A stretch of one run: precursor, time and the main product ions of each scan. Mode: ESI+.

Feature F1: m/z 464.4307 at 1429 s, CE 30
> 50 %	74.0963
≤ 15 %	88.1121, 90.2484, 110.7308, 149.6309, 357.9586

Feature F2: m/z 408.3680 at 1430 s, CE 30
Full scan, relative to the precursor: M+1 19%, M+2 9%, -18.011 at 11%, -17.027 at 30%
> 50 %	67.3383, 67.6332, 100.2135, 131.4155, 163.5604, 258.1422, 260.2935, 271.4623, 299.5765, 311.0107

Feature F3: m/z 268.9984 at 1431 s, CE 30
> 50 %	104.9922
15–50 %	83.6902, 140.6661, 161.7762, 190.1991, 192.6924, 199.6364, 261.1503

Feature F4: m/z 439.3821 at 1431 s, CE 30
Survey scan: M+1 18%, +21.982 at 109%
> 50 %	53.1917, 56.8215, 70.6609, 84.5039, 119.2059, 245.7190, 272.7726, 304.4531

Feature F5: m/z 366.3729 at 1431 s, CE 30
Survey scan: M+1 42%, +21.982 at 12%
> 50 %	284.2958, 366.3766
15–50 %	117.9481, 333.3026

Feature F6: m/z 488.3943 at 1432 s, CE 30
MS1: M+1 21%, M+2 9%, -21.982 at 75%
> 50 %	88.1117, 126.0097
15–50 %	68.3905

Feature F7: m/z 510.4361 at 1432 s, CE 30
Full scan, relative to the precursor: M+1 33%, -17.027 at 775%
> 50 %	65.6103, 75.9964, 138.0534, 171.5205, 225.6053

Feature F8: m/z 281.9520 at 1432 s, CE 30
> 50 %	57.6575, 60.5975, 95.3329, 104.9920, 256.8860

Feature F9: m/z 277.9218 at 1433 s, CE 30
> 50 %	107.9668
15–50 %	146.1541, 201.9817, 216.0326

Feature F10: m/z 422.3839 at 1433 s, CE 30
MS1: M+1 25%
> 50 %	61.6374, 63.8538, 72.2206, 90.9140, 121.2866

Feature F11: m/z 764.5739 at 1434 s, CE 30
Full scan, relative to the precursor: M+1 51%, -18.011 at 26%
> 50 %	102.1275
≤ 15 %	135.8944, 162.1928, 197.0070, 693.3372

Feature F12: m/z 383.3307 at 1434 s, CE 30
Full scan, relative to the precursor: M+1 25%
> 50 %	383.3302
≤ 15 %	61.7873, 103.1534, 137.1330, 141.8268, 207.5274, 251.3739

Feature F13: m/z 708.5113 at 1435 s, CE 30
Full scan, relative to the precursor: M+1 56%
> 50 %	495.2650, 551.3283, 607.3944
15–50 %	78.0820

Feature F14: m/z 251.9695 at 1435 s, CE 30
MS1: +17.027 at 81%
> 50 %	102.1276
15–50 %	51.8723, 52.5013, 74.9892, 83.2116, 86.3609, 86.7223

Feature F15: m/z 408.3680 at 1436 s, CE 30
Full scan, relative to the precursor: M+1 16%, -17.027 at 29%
> 50 %	71.9513, 167.0506, 195.1202, 353.8421

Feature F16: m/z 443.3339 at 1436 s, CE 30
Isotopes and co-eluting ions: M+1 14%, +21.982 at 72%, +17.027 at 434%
> 50 %	443.3375
15–50 %	111.8423, 123.1255, 129.9239, 238.1573, 252.1391

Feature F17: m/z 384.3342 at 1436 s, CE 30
> 50 %	65.0475, 88.1119, 384.3320
15–50 %	278.2898, 295.0244

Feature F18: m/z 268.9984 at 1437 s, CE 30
> 50 %	104.9919
15–50 %	108.1173, 186.9949, 240.0611

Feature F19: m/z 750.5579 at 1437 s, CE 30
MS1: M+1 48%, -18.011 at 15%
> 50 %	88.1119
≤ 15 %	85.5352, 130.7313, 130.8930, 167.5483, 723.5513

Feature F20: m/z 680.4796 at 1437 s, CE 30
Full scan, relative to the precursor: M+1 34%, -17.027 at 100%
> 50 %	607.3746

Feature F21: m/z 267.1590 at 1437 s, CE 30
> 50 %	52.5949, 70.7601, 75.4293, 75.6442, 130.2482

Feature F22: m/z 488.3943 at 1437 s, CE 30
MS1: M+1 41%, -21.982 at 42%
> 50 %	84.9268, 103.0859, 157.0492

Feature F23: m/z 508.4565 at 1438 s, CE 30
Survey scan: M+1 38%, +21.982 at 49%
> 50 %	60.2478, 83.9365, 88.1119, 95.4403, 118.1219, 128.5257, 214.3300, 260.3331, 328.6183

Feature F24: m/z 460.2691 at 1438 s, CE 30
> 50 %	119.0860, 159.0642, 383.3161
15–50 %	62.8983, 144.9639, 146.8984

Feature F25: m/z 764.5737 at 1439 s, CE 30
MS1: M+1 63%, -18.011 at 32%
> 50 %	102.1276
≤ 15 %	103.1310

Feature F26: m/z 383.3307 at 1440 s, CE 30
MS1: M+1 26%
> 50 %	383.3306
≤ 15 %	51.7036, 72.5332, 75.6283, 76.1820, 77.5163, 82.5044, 133.2006, 195.2640, 296.9162

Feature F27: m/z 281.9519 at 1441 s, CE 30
> 50 %	70.8159, 104.9921, 111.3359

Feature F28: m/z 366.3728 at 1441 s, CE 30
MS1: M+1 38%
> 50 %	100.9678, 172.0210, 272.1862, 284.2957, 366.3773

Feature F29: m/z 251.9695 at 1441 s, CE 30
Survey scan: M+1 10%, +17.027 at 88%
> 50 %	102.1273
15–50 %	57.5675, 91.7920, 118.1230, 164.4639, 222.5081

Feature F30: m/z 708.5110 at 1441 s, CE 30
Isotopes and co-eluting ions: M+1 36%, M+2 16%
> 50 %	495.2650, 551.3294, 607.3901
15–50 %	645.5625

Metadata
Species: Caenorhabditis elegans
Mass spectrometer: Thermo Orbitrap ID-X Tribrid
Run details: genotype: osm-8(dr170) ptr-23(dr180) double mutant; material: whole worms (day 1 adults); method: positive mode lipidomics, C18; medium: NGM plates with OP50, 51 mM NaCl; time: day 1 adult; chromatography: Reversed phase; Thermo Accucore Vanquish C18+ UHPLC (100 x 2.1mm, 1.5um)
Data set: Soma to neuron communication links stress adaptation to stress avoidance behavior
